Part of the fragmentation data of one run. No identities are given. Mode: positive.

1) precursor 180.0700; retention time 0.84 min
       mass/charge relative abundance
-------------------------------------
           95.0493               0.03
           96.0445               0.02
          105.0336               1.00
          106.0369               0.04
          124.0396               0.05
          124.0507               0.03
          135.0555               0.12

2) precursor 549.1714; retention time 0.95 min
       mass/charge relative abundance
-------------------------------------
          144.0810               0.03
          146.0603               0.18
          159.0920               0.03
          188.0709               1.00
          189.0743               0.03
          205.0976               0.28

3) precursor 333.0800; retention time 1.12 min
       mass/charge relative abundance
-------------------------------------
           72.0812               0.04
           85.0286               0.04
           86.0966               0.04
          141.0118               0.70
          169.0069               1.00
          187.1079               0.06
          201.0330               0.64
          221.0924               0.05
          224.0233               0.05
          287.9849               0.06

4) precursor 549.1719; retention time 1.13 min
       mass/charge relative abundance
-------------------------------------
          144.0809               0.03
          146.0602               0.18
          159.0919               0.03
          188.0707               1.00
          189.0741               0.04
          205.0974               0.28

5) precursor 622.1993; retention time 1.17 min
       mass/charge relative abundance
-------------------------------------
          146.0602               0.11
          188.0708               1.00
          189.0742               0.06
          205.0974               0.59
          206.1010               0.03

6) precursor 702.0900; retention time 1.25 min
       mass/charge relative abundance
-------------------------------------
          151.0392               0.20
          256.0493               0.63
          274.0599               0.20
          282.0280               0.39
          300.0387               1.00
          397.0722               0.12
          406.0820               0.24
          414.0501               0.52
          489.0819               0.93
          507.0927               0.33

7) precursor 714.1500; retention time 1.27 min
       mass/charge relative abundance
-------------------------------------
          156.0422               0.77
          256.0494               0.78
          257.9810               0.22
          274.0598               0.27
          282.0286               0.44
          300.0389               1.00
          406.0815               0.31
          414.0500               0.69
          489.0819               0.85
          507.0913               0.38

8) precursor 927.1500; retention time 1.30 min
       mass/charge relative abundance
-------------------------------------
          151.0389               0.09
          256.0492               0.26
          282.0288               0.23
          300.0386               0.55
          397.0723               0.08
          406.0818               0.16
          414.0503               0.35
          489.0822               1.00
          490.0858               0.08
          507.0922               0.34

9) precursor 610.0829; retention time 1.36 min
       mass/charge relative abundance
-------------------------------------
          151.0390               0.10
          192.0332               0.18
          210.0439               0.62
          228.0546               0.11
          236.0232               0.55
          254.0335               0.94
          327.1015               0.21
          351.0656               0.10
          397.0711               1.00
          415.0815               0.39

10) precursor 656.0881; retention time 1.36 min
       mass/charge relative abundance
-------------------------------------
          210.0441               0.20
          236.0232               0.25
          254.0337               0.41
          256.0492               0.33
          282.0282               0.22
          300.0385               0.54
          358.0842               0.15
          368.0443               0.31
          443.0764               1.00
          461.0869               0.34

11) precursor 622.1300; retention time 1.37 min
       mass/charge relative abundance
-------------------------------------
          210.0440               0.68
          236.0230               0.58
          254.0337               0.97
          256.0494               0.49
          282.0281               0.25
          300.0385               0.49
          368.0452               0.46
          397.0717               0.28
          443.0766               1.00
          461.0872               0.37

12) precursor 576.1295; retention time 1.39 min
       mass/charge relative abundance
-------------------------------------
          192.0333               0.28
          210.0441               0.90
          228.0547               0.17
          236.0233               0.62
          254.0337               1.00
          327.1016               0.29
          353.0812               0.07
          397.0712               0.77
          398.0743               0.07
          415.0818               0.30

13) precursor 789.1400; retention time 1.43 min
       mass/charge relative abundance
-------------------------------------
          192.0331               0.09
          210.0439               0.27
          228.0546               0.05
          236.0232               0.39
          254.0336               0.60
          327.1014               0.18
          351.0659               0.05
          397.0713               1.00
          398.0751               0.08
          415.0817               0.42

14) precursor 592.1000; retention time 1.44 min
       mass/charge relative abundance
-------------------------------------
          105.0338               0.10
          118.0652               0.43
          208.0058               0.23
          268.0426               0.07
          325.0635               1.00
          326.0667               0.07
          328.0506               0.16
          341.0571               0.07
          343.0746               0.17
          413.0428               0.08

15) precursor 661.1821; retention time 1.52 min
       mass/charge relative abundance
-------------------------------------
          116.0020               0.06
          160.0282               0.06
          192.0332               0.07
          206.0491               0.12
          259.0753               1.00
          260.0573               0.08
          277.0858               0.66
          321.0758               0.08
          438.1342               0.11
          482.1237               0.36

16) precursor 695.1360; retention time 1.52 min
       mass/charge relative abundance
-------------------------------------
          116.0020               0.05
          206.0491               0.12
          259.0753               1.00
          260.0563               0.10
          277.0857               0.66
          321.0757               0.26
          339.0868               0.09
          436.1185               0.25
          438.1328               0.04
          482.1238               0.23

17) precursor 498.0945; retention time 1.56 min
       mass/charge relative abundance
-------------------------------------
          157.9901               0.15
          175.0166               0.19
          208.0056               0.17
          232.0426               0.16
          234.0215               1.00
          273.0314               0.19
          275.0475               0.67
          293.0581               0.91
          307.0373               0.51
          319.0377               0.34

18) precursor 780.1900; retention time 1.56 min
       mass/charge relative abundance
-------------------------------------
          160.0284               0.05
          206.0490               0.08
          259.0753               1.00
          260.0585               0.06
          260.0795               0.04
          277.0858               0.68
          321.0759               0.12
          344.1286               0.11
          436.1183               0.12
          567.1771               0.23

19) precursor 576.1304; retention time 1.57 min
       mass/charge relative abundance
-------------------------------------
          192.0332               0.30
          210.0440               0.96
          228.0546               0.19
          236.0231               0.63
          254.0336               1.00
          327.1015               0.30
          353.0814               0.08
          397.0711               0.81
          398.0741               0.07
          415.0816               0.30

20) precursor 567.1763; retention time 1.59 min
       mass/charge relative abundance
-------------------------------------
          142.0177               0.08
          160.0284               0.12
          192.0333               0.10
          206.0492               0.10
          259.0754               1.00
          260.0559               0.07
          277.0858               0.73
          303.0729               0.32
          344.1288               0.23
          567.1761               0.08

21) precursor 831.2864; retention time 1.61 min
       mass/charge relative abundance
-------------------------------------
          160.0286               0.08
          192.0333               0.05
          206.0490               0.07
          259.0753               1.00
          260.0555               0.04
          277.0857               0.73
          344.1284               0.18
          479.1969               0.07
          523.1862               0.04
          567.1766               0.28

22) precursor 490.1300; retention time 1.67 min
       mass/charge relative abundance
-------------------------------------
          105.0337               1.00
          130.0501               0.17
          148.0398               0.05
          162.0223               0.21
          180.0117               0.23
          180.0657               0.53
          206.0274               0.12
          269.0594               0.11
          287.0997               0.06
          311.0692               0.11

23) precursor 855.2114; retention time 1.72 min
       mass/charge relative abundance
-------------------------------------
          206.0493               0.07
          259.0754               1.00
          260.0563               0.06
          277.0859               0.69
          283.0487               0.06
          321.0758               0.19
          344.9950               0.05
          467.1497               0.09
          511.1395               0.13
          591.0963               0.35

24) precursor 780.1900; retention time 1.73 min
       mass/charge relative abundance
-------------------------------------
          160.0286               0.05
          206.0489               0.08
          259.0753               1.00
          260.0553               0.06
          277.0858               0.63
          321.0760               0.13
          339.0862               0.04
          344.1288               0.11
          436.1178               0.09
          567.1772               0.22

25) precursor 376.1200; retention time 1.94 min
       mass/charge relative abundance
-------------------------------------
           85.0285               0.03
          124.0520               0.07
          139.0755               0.58
          165.0548               0.11
          183.0654               1.00
          184.0688               0.04
          199.0848               0.02

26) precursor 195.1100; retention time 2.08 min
       mass/charge relative abundance
-------------------------------------
           95.0492               0.03
          105.0336               1.00
          106.0369               0.17
          121.0285               0.08
          138.0661               0.04
          149.1073               0.07
          150.0076               0.03
          177.0547               0.03
          177.1028               0.04
          195.1130               0.05

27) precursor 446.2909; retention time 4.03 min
       mass/charge relative abundance
-------------------------------------
           81.0701               0.26
           95.0856               0.28
          107.0856               0.25
          109.1012               0.24
          193.1229               0.25
          307.2414               0.30
          335.2368               0.54
          353.2481               0.83
          371.2586               1.00
          446.2952               0.50

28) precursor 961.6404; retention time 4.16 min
       mass/charge relative abundance
-------------------------------------
          145.1014               0.08
          149.1327               0.04
          309.2573               0.38
          337.2539               0.11
          355.2638               0.25
          373.2743               0.09
          412.2858               0.04
          430.2956               0.15
          448.3063               1.00
          449.3093               0.12

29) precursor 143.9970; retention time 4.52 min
       mass/charge relative abundance
-------------------------------------
           56.9654               0.12
           70.0130               0.14
           79.0181               1.00
           84.9599               0.04
           88.0233               0.56
           97.0286               0.02
          121.9663               0.08
          122.0194               0.05

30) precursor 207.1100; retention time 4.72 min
       mass/charge relative abundance
-------------------------------------
           84.9599               1.00
          102.9704               0.24
          120.9810               0.10
          125.9864               0.14
          131.0493               0.15
          143.9970               0.43
          147.0807               0.05
          161.0965               0.04
          162.0077               0.05
          207.1110               0.38

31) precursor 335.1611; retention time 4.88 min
       mass/charge relative abundance
-------------------------------------
           93.0700               0.01
           95.0858               0.02
          107.0855               0.01
          119.0854               0.02
          131.0849               0.02
          133.1006               0.01
          251.9498               0.01
          299.2028               0.01
          299.2361               0.02
          335.1610               1.00

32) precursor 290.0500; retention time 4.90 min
       mass/charge relative abundance
-------------------------------------
           69.0339               0.17
          168.0814               0.06
          178.0421               0.16
          202.0422               0.06
          217.0690               0.07
          232.0134               0.19
          232.0331               0.12
          262.0240               0.09
          272.0448               1.00
          273.0471               0.06

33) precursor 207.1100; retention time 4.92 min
       mass/charge relative abundance
-------------------------------------
           84.9599               1.00
          102.9704               0.21
          115.9641               0.05
          120.9810               0.10
          125.9863               0.15
          131.0493               0.21
          143.9970               0.42
          147.0805               0.06
          162.0077               0.05
          207.1111               0.43

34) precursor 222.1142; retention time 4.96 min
       mass/charge relative abundance
-------------------------------------
           58.0657               0.06
           91.0543               0.04
          105.0336               1.00
          106.0369               0.17
          119.0492               0.06
          178.1226               0.05
          180.0657               0.08
          181.0722               0.80
          182.0753               0.03
          222.1126               0.13

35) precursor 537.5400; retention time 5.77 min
       mass/charge relative abundance
-------------------------------------
          264.2686               0.10
          281.2950               0.29
          282.2789               1.00
          283.2585               0.11
          299.3053               0.23
          457.3503               0.03
          537.5366               0.06

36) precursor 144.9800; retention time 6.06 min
       mass/charge relative abundance
-------------------------------------
           62.9296               0.17
          103.9557               0.11
          121.9663               1.00
          144.9824               0.06

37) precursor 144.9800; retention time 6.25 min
       mass/charge relative abundance
-------------------------------------
           62.9296               0.17
          103.9557               0.11
          121.9663               1.00
          144.9824               0.06

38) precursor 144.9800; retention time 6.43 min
       mass/charge relative abundance
-------------------------------------
           62.9295               0.17
          103.9557               0.11
          121.9663               1.00
          144.9823               0.06

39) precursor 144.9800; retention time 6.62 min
       mass/charge relative abundance
-------------------------------------
           62.9296               0.17
          103.9557               0.11
          121.9663               1.00
          144.9824               0.06

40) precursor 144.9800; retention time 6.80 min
       mass/charge relative abundance
-------------------------------------
           62.9295               0.17
          103.9557               0.11
          121.9663               1.00
          144.9823               0.06

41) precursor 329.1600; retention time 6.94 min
       mass/charge relative abundance
-------------------------------------
           85.0284               0.03
           90.9769               0.19
           92.9812               0.02
          236.8956               0.02
          264.8904               0.03
          265.8875               0.06
          283.1517               0.11
          287.1009               0.03
          287.7796               0.02
          329.1571               1.00

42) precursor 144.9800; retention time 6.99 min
       mass/charge relative abundance
-------------------------------------
           62.9296               0.18
          103.9557               0.12
          121.9664               1.00
          144.9824               0.06

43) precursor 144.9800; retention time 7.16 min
       mass/charge relative abundance
-------------------------------------
           62.9295               0.17
          103.9557               0.11
          121.9663               1.00
          144.9824               0.07

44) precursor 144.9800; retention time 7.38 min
       mass/charge relative abundance
-------------------------------------
           62.9295               0.17
          103.9557               0.11
          121.9663               1.00
          144.9823               0.06

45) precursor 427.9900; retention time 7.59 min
       mass/charge relative abundance
-------------------------------------
           90.9768               0.12
          224.0298               1.00
          225.0325               0.03
          292.0167               0.11

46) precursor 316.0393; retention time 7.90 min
       mass/charge relative abundance
-------------------------------------
          101.9639               0.09
          105.0336               0.66
          150.9843               0.10
          208.0057               0.69
          209.9850               0.37
          221.9854               0.20
          227.9959               0.18
          231.0217               1.00
          238.9878               0.08
          239.9956               0.08

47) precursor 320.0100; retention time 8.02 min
       mass/charge relative abundance
-------------------------------------
          105.0336               1.00
          206.9978               0.22
          208.0052               0.16
          233.9849               0.25
          234.9921               0.24
          251.9951               0.40
          253.0011               0.05
          272.8548               0.14
          274.8516               0.24
          279.9909               0.21

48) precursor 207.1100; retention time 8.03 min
       mass/charge relative abundance
-------------------------------------
           84.9599               1.00
          102.9703               0.22
          115.9642               0.09
          120.9810               0.10
          122.9692               0.11
          125.9864               0.14
          131.0493               0.24
          131.9742               0.10
          143.9970               0.40
          207.1113               0.42

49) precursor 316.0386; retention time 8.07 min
       mass/charge relative abundance
-------------------------------------
          101.9636               0.09
          105.0336               0.68
          150.9843               0.09
          208.0058               0.69
          209.9851               0.39
          221.9853               0.23
          227.9968               0.19
          231.0218               1.00
          232.0257               0.09
          249.0088               0.10

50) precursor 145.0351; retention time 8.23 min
       mass/charge relative abundance
-------------------------------------
           56.9653               0.04
           62.9295               0.10
           84.9599               1.00
           97.0077               0.06
          102.9703               0.24
          103.9557               0.08
          120.9809               0.13
          121.9663               0.64
          122.0193               0.82
          126.9720               0.05

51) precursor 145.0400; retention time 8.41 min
       mass/charge relative abundance
-------------------------------------
           55.0549               0.04
           56.9654               0.05
           62.9296               0.03
           84.9600               1.00
           97.0078               0.04
          102.9704               0.26
          118.0653               0.04
          120.9810               0.13
          121.9664               0.21
          122.0194               0.49

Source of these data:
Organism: Homo sapiens
Instrument: Q Exactive
Sample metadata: clinical group: healthy; extract: methanol; method: C18 positive ESI, Q Exactive; material: urine
Data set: Amerindians UrbanizationGradient
Accession: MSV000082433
